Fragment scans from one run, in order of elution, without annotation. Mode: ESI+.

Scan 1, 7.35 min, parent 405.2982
80.9425: 2%, 87.0426: 2%, 130.9743: 2%, 146.9839: 2%, 164.9969: 2%, 211.9895: 1%, 221.0498: 2%, 237.0095: 2%, 241.1867: 2%, 255.1244: 2%, 257.0903: 2%, 257.1910: 2%, 263.1308: 2%, 269.0489: 2%, 271.2121: 2%, 287.0327: 2%, 302.2150: 2%, 303.2301: 11%, 304.2273: 3%, 319.1604: 3%, 326.0235: 1%, 339.2265: 3%, 340.2299: 2%, 341.1785: 1%, 354.2450: 2%, 356.8250: 1%, 357.2261: 3%, 365.1892: 3%, 374.2345: 2%, 379.1518: 2%, 389.2701: 2%, 397.1729: 1%, 403.2089: 3%, 403.3169: 2%, 403.4154: 2%, 405.2982: 100%

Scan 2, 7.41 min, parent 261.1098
109.0993: 13%, 116.9740: 14%, 117.9606: 9%, 174.8634: 6%, 181.1157: 15%, 192.8719: 10%, 217.8859: 6%, 220.8656: 9%, 225.1105: 9%, 232.8978: 12%, 251.9124: 7%, 256.9383: 9%, 261.1094: 100%

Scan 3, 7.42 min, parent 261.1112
85.0261: 10%, 102.9525: 10%, 113.0575: 10%, 115.9601: 8%, 131.9479: 4%, 145.0012: 7%, 156.1044: 9%, 178.9511: 7%, 189.9994: 12%, 193.8737: 7%, 212.8832: 10%, 217.8653: 10%, 228.9642: 9%, 230.8791: 9%, 233.8967: 11%, 243.8895: 13%, 245.2313: 9%, 253.9026: 10%, 255.8666: 9%, 255.9063: 6%, 261.1121: 100%

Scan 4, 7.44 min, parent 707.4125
142.9971: 4%, 174.9915: 4%, 191.0037: 3%, 222.0831: 3%, 337.1063: 100%, 338.1117: 19%, 339.1090: 4%, 357.1942: 5%, 365.1339: 3%, 393.2994: 7%, 703.5032: 8%, 704.4976: 11%, 705.3798: 5%, 705.5018: 6%

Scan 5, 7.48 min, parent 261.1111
117.9599: 10%, 145.0155: 6%, 165.1086: 12%, 196.1341: 10%, 212.8889: 11%, 217.0099: 12%, 218.8699: 8%, 228.9029: 11%, 237.8906: 19%, 237.9996: 10%, 238.8885: 9%, 252.8181: 9%, 256.8726: 10%, 261.1117: 100%

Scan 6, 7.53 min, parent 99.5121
76.9326: 11%, 78.9988: 34%, 88.0040: 84%, 89.0026: 20%, 92.9461: 11%, 97.0080: 100%, 98.0071: 27%

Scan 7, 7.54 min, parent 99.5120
78.9988: 12%, 83.9963: 5%, 87.9703: 3%, 88.0046: 38%, 89.0012: 7%, 97.0098: 100%, 98.0109: 11%

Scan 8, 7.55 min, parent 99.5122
75.0118: 6%, 78.9998: 46%, 87.0091: 9%, 88.0038: 100%, 88.9999: 41%, 93.0009: 10%, 96.9789: 8%, 97.0090: 98%, 98.0088: 26%

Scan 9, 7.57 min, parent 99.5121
78.9960: 7%, 84.9970: 9%, 86.9433: 4%, 88.0038: 100%, 89.0058: 9%, 92.9487: 4%, 93.0024: 6%, 93.0543: 4%, 97.0091: 83%, 97.0363: 3%, 97.1094: 5%, 98.0071: 32%

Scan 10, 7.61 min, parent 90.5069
87.9602: 12%, 88.0038: 100%, 88.5072: 15%

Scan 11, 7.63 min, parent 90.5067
77.9991: 65%, 78.9959: 21%, 84.9446: 36%, 87.9934: 37%, 89.0017: 100%

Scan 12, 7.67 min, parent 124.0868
76.0170: 6%, 83.0583: 9%, 96.9391: 9%, 98.9632: 15%, 102.9688: 12%, 107.0580: 9%, 115.9639: 13%, 116.9698: 17%, 124.0892: 100%

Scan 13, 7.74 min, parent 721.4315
115.9929: 4%, 117.0896: 10%, 125.0666: 3%, 133.1006: 4%, 147.1155: 5%, 173.1339: 3%, 180.9953: 3%, 191.0670: 3%, 212.0051: 4%, 227.8809: 4%, 235.0308: 4%, 247.8624: 4%, 281.2123: 4%, 295.1620: 4%, 309.6996: 4%, 325.1534: 5%, 331.1660: 3%, 337.1083: 100%, 338.1075: 16%, 339.0991: 4%, 363.2415: 3%, 367.1501: 4%, 407.3091: 7%, 408.3189: 4%, 421.2825: 3%, 423.2946: 4%, 427.1444: 5%, 449.2055: 4%, 475.3202: 4%, 640.2672: 3%, 667.4688: 4%, 668.7952: 3%, 717.5076: 15%, 717.9787: 5%, 718.5167: 8%, 719.4969: 5%

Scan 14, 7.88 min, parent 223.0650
110.1022: 30%, 115.9510: 45%, 125.9632: 49%, 132.9624: 42%, 132.9919: 47%, 137.9299: 29%, 155.0125: 57%, 155.9725: 34%, 164.9877: 39%, 179.0656: 43%, 180.9792: 18%, 181.0161: 25%, 182.9638: 36%, 184.9924: 51%, 191.0046: 100%, 193.9976: 30%, 200.9724: 90%, 207.0326: 77%, 208.0309: 39%, 209.0139: 82%, 210.0076: 27%, 223.0685: 49%

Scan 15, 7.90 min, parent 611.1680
85.1012: 9%, 99.0452: 8%, 149.0396: 8%, 191.0011: 11%, 207.0316: 20%, 209.0124: 20%, 223.0645: 40%, 224.0673: 12%, 225.0431: 50%, 226.0437: 8%, 250.9666: 17%, 251.9693: 9%, 261.1981: 8%, 265.0171: 10%, 267.0002: 13%, 268.9883: 17%, 278.9777: 11%, 283.0322: 25%, 285.0112: 47%, 293.1394: 10%, 299.0638: 23%, 311.2850: 20%, 312.3006: 9%, 355.0733: 100%, 356.0829: 27%, 357.0638: 28%, 358.0714: 9%, 359.0347: 18%, 360.0303: 9%, 371.1034: 54%, 372.1013: 16%, 373.1020: 12%, 429.0854: 30%, 445.1229: 9%, 609.3638: 40%, 609.4202: 12%

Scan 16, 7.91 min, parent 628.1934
91.0558: 10%, 143.1057: 12%, 167.0566: 8%, 171.1357: 9%, 191.0008: 24%, 207.0340: 24%, 208.0355: 13%, 223.0644: 65%, 225.0412: 38%, 226.0477: 14%, 227.0411: 10%, 265.2528: 11%, 266.9965: 26%, 268.9837: 18%, 281.0505: 29%, 285.0087: 12%, 287.0176: 9%, 297.0854: 19%, 299.0617: 49%, 311.2992: 8%, 355.0693: 81%, 356.0697: 42%, 357.0687: 15%, 359.0286: 15%, 360.0266: 10%, 371.1033: 100%, 372.1062: 46%, 373.0985: 19%, 392.3018: 11%, 429.0894: 26%, 430.0933: 14%, 431.0879: 14%, 445.1224: 20%, 446.1291: 11%, 448.1179: 9%, 625.3942: 11%

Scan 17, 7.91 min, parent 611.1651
91.0558: 17%, 97.0986: 8%, 149.0460: 8%, 151.0324: 13%, 167.0502: 11%, 169.0475: 7%, 191.0001: 11%, 206.0160: 7%, 207.0354: 14%, 223.0642: 28%, 224.0691: 22%, 225.0426: 40%, 226.0463: 8%, 250.9677: 13%, 266.9989: 14%, 268.9813: 19%, 269.9800: 10%, 281.0526: 15%, 285.0117: 53%, 286.0078: 12%, 295.1476: 8%, 299.0649: 17%, 303.0243: 18%, 308.2874: 7%, 355.0706: 100%, 356.0740: 55%, 357.0682: 13%, 359.0325: 7%, 360.0296: 10%, 371.1046: 24%, 372.1116: 15%, 373.0888: 13%, 420.9893: 8%, 429.0945: 18%, 430.1142: 15%, 609.3599: 52%

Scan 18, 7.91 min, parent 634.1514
95.0894: 13%, 107.0848: 12%, 118.0865: 10%, 123.0437: 14%, 126.0527: 13%, 130.0987: 10%, 149.0632: 14%, 161.1253: 10%, 177.1283: 12%, 184.1369: 11%, 189.1636: 9%, 194.9944: 10%, 195.1353: 10%, 199.1486: 11%, 208.1302: 9%, 212.0032: 10%, 215.1369: 14%, 225.0631: 22%, 228.8775: 10%, 250.9858: 10%, 285.8787: 10%, 288.8809: 10%, 300.0611: 10%, 301.0577: 21%, 320.2358: 10%, 326.8396: 14%, 349.2257: 10%, 373.0915: 17%, 375.1035: 11%, 448.1153: 11%, 501.1189: 12%, 579.4084: 10%, 631.0622: 11%, 631.9222: 15%, 632.3727: 17%, 634.1552: 100%

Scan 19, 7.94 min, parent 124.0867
83.0582: 15%, 84.0821: 7%, 98.9550: 8%, 107.0461: 6%, 111.9411: 6%, 115.9634: 14%, 116.9735: 10%, 124.0856: 100%

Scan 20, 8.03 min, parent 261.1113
75.9360: 12%, 95.0874: 10%, 115.9644: 10%, 127.9822: 4%, 133.0628: 12%, 146.0617: 16%, 147.0720: 12%, 148.9628: 20%, 193.8759: 9%, 194.8656: 14%, 199.1909: 8%, 202.8660: 15%, 210.8879: 6%, 215.8878: 16%, 219.9267: 10%, 228.8963: 14%, 235.8708: 10%, 235.8958: 14%, 236.8596: 12%, 238.8778: 13%, 243.8960: 7%, 255.0346: 11%, 261.1101: 100%

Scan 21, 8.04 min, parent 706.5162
87.0428: 13%, 88.0475: 7%, 97.0696: 7%, 99.0801: 19%, 100.0855: 7%, 101.0957: 12%, 108.0852: 100%, 115.0733: 52%, 117.0901: 75%, 118.0908: 8%, 135.0999: 6%, 137.1087: 49%, 153.9905: 8%, 157.1211: 27%, 158.1288: 6%, 166.1297: 35%, 175.1317: 50%, 176.1384: 9%, 184.0783: 8%, 193.1461: 8%, 195.1482: 8%, 219.0914: 9%, 225.0454: 11%, 233.1785: 29%, 234.1842: 8%, 244.9273: 7%, 251.1844: 7%, 337.1047: 6%, 365.1366: 15%, 368.2876: 11%, 402.2775: 8%, 425.3090: 7%, 445.3305: 6%, 559.2321: 6%, 703.4806: 7%, 704.9410: 7%

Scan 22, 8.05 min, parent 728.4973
81.0368: 2%, 99.0464: 2%, 99.0691: 2%, 102.0986: 2%, 115.0709: 2%, 117.0923: 4%, 146.1075: 2%, 157.1007: 2%, 157.1226: 3%, 158.1268: 2%, 170.9942: 2%, 175.1345: 6%, 184.0772: 2%, 184.1070: 2%, 186.1284: 6%, 197.0846: 3%, 197.1333: 2%, 211.2067: 2%, 215.1460: 6%, 244.1611: 2%, 253.1155: 2%, 256.0098: 2%, 280.1794: 2%, 288.1557: 2%, 371.2410: 2%, 389.2491: 4%, 505.3414: 2%, 509.8033: 2%, 564.3851: 2%, 621.4136: 4%, 671.3694: 2%, 680.4689: 2%, 725.3659: 2%, 725.4755: 2%, 726.4156: 3%, 728.4971: 100%

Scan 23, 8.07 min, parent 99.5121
78.9999: 21%, 88.0037: 62%, 89.0026: 20%, 97.0099: 100%, 98.0074: 22%

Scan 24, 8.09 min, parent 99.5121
78.9983: 14%, 79.9949: 9%, 82.0665: 7%, 83.9936: 6%, 87.9759: 5%, 88.0049: 36%, 89.0022: 3%, 90.0022: 6%, 92.0089: 7%, 93.0046: 6%, 97.0090: 100%, 97.0393: 7%, 98.0051: 10%

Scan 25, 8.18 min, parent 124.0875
83.0599: 4%, 84.9288: 6%, 86.9532: 8%, 115.9653: 5%, 124.0856: 100%

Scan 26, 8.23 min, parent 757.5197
120.9556: 2%, 121.1015: 2%, 131.0694: 3%, 152.0454: 2%, 153.0545: 2%, 157.1194: 2%, 177.0581: 2%, 177.1150: 3%, 184.9921: 2%, 186.1244: 6%, 215.1288: 3%, 219.1006: 2%, 224.0974: 2%, 243.1840: 3%, 248.0064: 2%, 337.1029: 4%, 365.1308: 2%, 370.1172: 2%, 389.2443: 4%, 390.2490: 3%, 425.9332: 3%, 429.2803: 4%, 435.7374: 2%, 447.2965: 4%, 505.3389: 3%, 532.3958: 2%, 537.3936: 2%, 545.3694: 3%, 563.3862: 2%, 608.5952: 2%, 621.3821: 2%, 621.4192: 2%, 632.9370: 3%, 679.4538: 3%, 739.4825: 5%, 757.5177: 100%

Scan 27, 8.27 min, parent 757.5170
75.0447: 1%, 99.0789: 2%, 101.0942: 1%, 104.0688: 2%, 111.0745: 2%, 148.0202: 1%, 157.1017: 3%, 157.1211: 3%, 165.1181: 2%, 168.0696: 1%, 186.1223: 5%, 197.0722: 1%, 215.1485: 3%, 233.1761: 2%, 244.1668: 1%, 255.1618: 2%, 262.9751: 1%, 263.2713: 1%, 349.0225: 1%, 387.2295: 2%, 389.2512: 2%, 417.0471: 1%, 432.2949: 2%, 447.2870: 4%, 504.3180: 2%, 505.3331: 3%, 506.3430: 1%, 510.5620: 1%, 539.3613: 2%, 561.3617: 1%, 563.3600: 3%, 622.4481: 1%, 698.5089: 2%, 751.1960: 2%, 754.6255: 1%, 757.5172: 100%

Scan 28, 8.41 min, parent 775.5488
81.0305: 78%, 87.0432: 17%, 97.0630: 13%, 99.0788: 60%, 101.0940: 12%, 115.0708: 12%, 117.0911: 64%, 157.1033: 26%, 157.1254: 19%, 158.1048: 10%, 166.1268: 12%, 175.1354: 29%, 177.1187: 14%, 186.1242: 92%, 215.1459: 35%, 233.1736: 38%, 244.1650: 27%, 255.1574: 13%, 291.2203: 26%, 313.2083: 11%, 316.9371: 11%, 317.9468: 12%, 355.0650: 13%, 372.2457: 11%, 389.2501: 57%, 447.2914: 100%, 448.2980: 20%, 503.3093: 13%, 505.3413: 64%, 563.3715: 37%, 564.3777: 25%, 621.4175: 52%, 622.4130: 17%, 679.4613: 40%, 694.0102: 16%, 737.5002: 20%

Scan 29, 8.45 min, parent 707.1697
99.0780: 6%, 117.0855: 5%, 167.0567: 7%, 185.1340: 6%, 190.9050: 5%, 208.0310: 8%, 223.0663: 14%, 224.0677: 5%, 225.0417: 7%, 226.0459: 7%, 227.0361: 6%, 268.9966: 5%, 281.1472: 5%, 285.0132: 7%, 291.1626: 6%, 297.0797: 5%, 299.0612: 16%, 305.0090: 5%, 356.0795: 17%, 357.0683: 12%, 358.0656: 5%, 360.0224: 5%, 361.0341: 8%, 365.1363: 16%, 366.1275: 5%, 371.0938: 6%, 372.1002: 8%, 373.1025: 5%, 374.1003: 6%, 388.6989: 5%, 430.0936: 5%, 431.0837: 6%, 446.1230: 5%, 447.1091: 7%, 686.8063: 6%, 707.1695: 100%

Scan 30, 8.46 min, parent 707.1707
75.0441: 5%, 117.0897: 6%, 122.9170: 6%, 167.0546: 10%, 220.7830: 5%, 221.0857: 7%, 223.0652: 9%, 225.0409: 7%, 225.0621: 5%, 227.0285: 9%, 249.9847: 5%, 268.9963: 6%, 282.0413: 5%, 284.0336: 7%, 286.0061: 8%, 287.0154: 5%, 298.0948: 6%, 299.0649: 18%, 300.0606: 5%, 301.0655: 6%, 324.9946: 7%, 329.1675: 6%, 356.0655: 7%, 357.0796: 7%, 359.0244: 10%, 365.1370: 11%, 366.1502: 11%, 371.1071: 12%, 373.1049: 14%, 384.7697: 7%, 430.0919: 8%, 446.1224: 15%, 528.4254: 5%, 613.1119: 5%, 705.5608: 6%, 707.1719: 100%

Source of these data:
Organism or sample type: Homo sapiens
MS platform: maXis
Material: stool
Extract: ethanol extraction
Recent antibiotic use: <6 months
Clinical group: rotavirus vaccine non-responder
Dataset: CMI - UVA Fecal Metabolomics 10.11.2018
